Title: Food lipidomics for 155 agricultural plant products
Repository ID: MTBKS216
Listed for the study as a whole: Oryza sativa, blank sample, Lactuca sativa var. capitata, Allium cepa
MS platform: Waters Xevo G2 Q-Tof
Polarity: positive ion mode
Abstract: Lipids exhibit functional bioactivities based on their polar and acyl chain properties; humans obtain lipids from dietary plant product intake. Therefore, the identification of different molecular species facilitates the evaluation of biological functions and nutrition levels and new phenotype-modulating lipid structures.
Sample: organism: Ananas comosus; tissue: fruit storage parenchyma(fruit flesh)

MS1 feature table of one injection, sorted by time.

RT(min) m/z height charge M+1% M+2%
8.65 658.649 2.4e3 - - -
8.65 905.752 1.1e3 1 58 -
8.66 659.653 1.6e3 - - -
8.70 862.787 1.4e3 - - -
8.70 170.129 1.2e3 - - -
8.72 926.816 5.7e3 - - -
8.73 927.820 3.6e3 1 41 -
8.74 968.855 1.2e3 - - -
8.78 1317.384 4.1e3 - - -
8.79 1277.355 5.0e4 1 103 78
8.79 1276.354 3.8e4 - - -
8.79 1317.375 4.4e3 1 128 -
8.79 824.772 2.4e3 1 57 -
8.81 183.152 1.1e3 - - -
8.84 850.785 9.8e3 1 59 22
8.84 892.832 2.1e3 - - -
8.89 876.803 2.8e4 1 63 22
8.89 918.838 4.7e3 - - -
8.89 881.756 2.1e3 1 49 14
8.89 678.617 1.2e3 - - -
8.90 917.829 4.2e3 - - -
8.90 190.960 1.1e3 - - -
8.95 902.818 1.7e4 1 65 27
8.95 944.858 3.1e3 1 49 26
8.96 188.959 1.1e3 - - -
8.97 943.844 3.0e3 - - -
8.97 907.773 1.1e3 1 49 -
8.98 802.742 1.1e3 1 71 -
9.03 693.638 2.8e3 1 28 -
9.04 929.846 2.7e3 - - -
9.04 188.958 1.3e3 - - -
9.04 929.836 2.8e3 1 55 14
9.04 692.635 4.9e3 - - -
9.05 397.384 3.1e3 1 42 10
9.06 864.801 1.3e3 1 68 27
9.07 391.283 2.4e3 - - -
9.08 147.932 1.3e3 - - -
9.11 693.648 1.2e3 - - -
9.16 1350.374 2.7e4 1 130 -
9.16 1391.401 3.5e3 1 125 -
9.17 928.836 4.4e3 - - -
9.22 170.127 1.4e3 - - -
9.25 1394.375 1.4e3 - - -
9.26 383.378 1.1e3 - - -
9.26 852.802 1.5e3 - - -
9.28 190.959 1.1e3 - - -
9.30 904.822 2.1e3 - - -
9.30 879.826 3.1e3 - - -
9.31 878.819 4.3e3 - - -
9.32 170.131 1.4e3 - - -
9.33 149.932 1.1e3 - - -
9.34 946.882 1.3e3 - - -
9.34 947.871 1.1e3 - - -
9.35 905.836 5.9e3 1 41 11
9.36 946.869 1.8e3 - - -
9.36 945.863 1.7e3 - - -
9.37 904.833 8.6e3 - - -
9.37 170.130 1.5e3 - - -
9.38 931.851 3.9e3 - - -
9.38 946.880 1.3e3 - - -
9.40 930.849 5.7e3 - - -
9.40 946.862 1.4e3 - - -
9.40 932.853 1.8e3 - - -
9.40 971.874 1.2e3 - - -
9.42 391.286 1.9e3 - - -
9.44 694.649 2.8e3 1 62 -
9.44 397.384 2.4e3 - - -
9.44 149.932 1.2e3 - - -
9.46 695.650 1.2e3 - - -
9.47 830.777 3.4e3 1 73 28
9.52 1424.395 1.9e4 1 132 -
9.53 1466.422 3.2e3 1 118 101
9.53 169.134 1.1e3 - - -
9.54 1465.425 2.1e3 - - -
9.64 391.285 1.8e3 - - -
9.66 170.129 1.1e3 - - -
9.69 427.377 1.1e3 - - -
9.74 190.959 1.3e3 - - -
9.74 391.284 1.8e3 - - -
9.75 922.803 1.8e3 - - -
9.75 908.831 1.3e3 - - -
9.78 906.848 1.8e3 - - -
9.81 907.849 1.2e3 - - -
9.83 933.863 2.4e3 - - -
9.83 170.130 1.4e3 - - -
9.83 149.024 1.2e3 - - -
9.85 932.860 4.0e3 - - -
9.88 397.384 2.7e3 1 21 -
9.88 1539.439 1.3e3 - - -
9.89 1539.413 1.6e3 1 135 -
9.89 188.957 1.2e3 - - -
9.90 1498.408 1.2e4 1 148 -
9.90 170.125 1.3e3 - - -
9.90 696.655 1.1e3 - - -
9.94 1544.420 1.1e3 - - -
9.98 149.931 1.2e3 - - -
9.99 397.378 1.2e3 - - -
9.99 170.130 1.3e3 - - -
10.03 1498.390 1.2e3 - - -
10.05 391.286 1.8e3 - - -
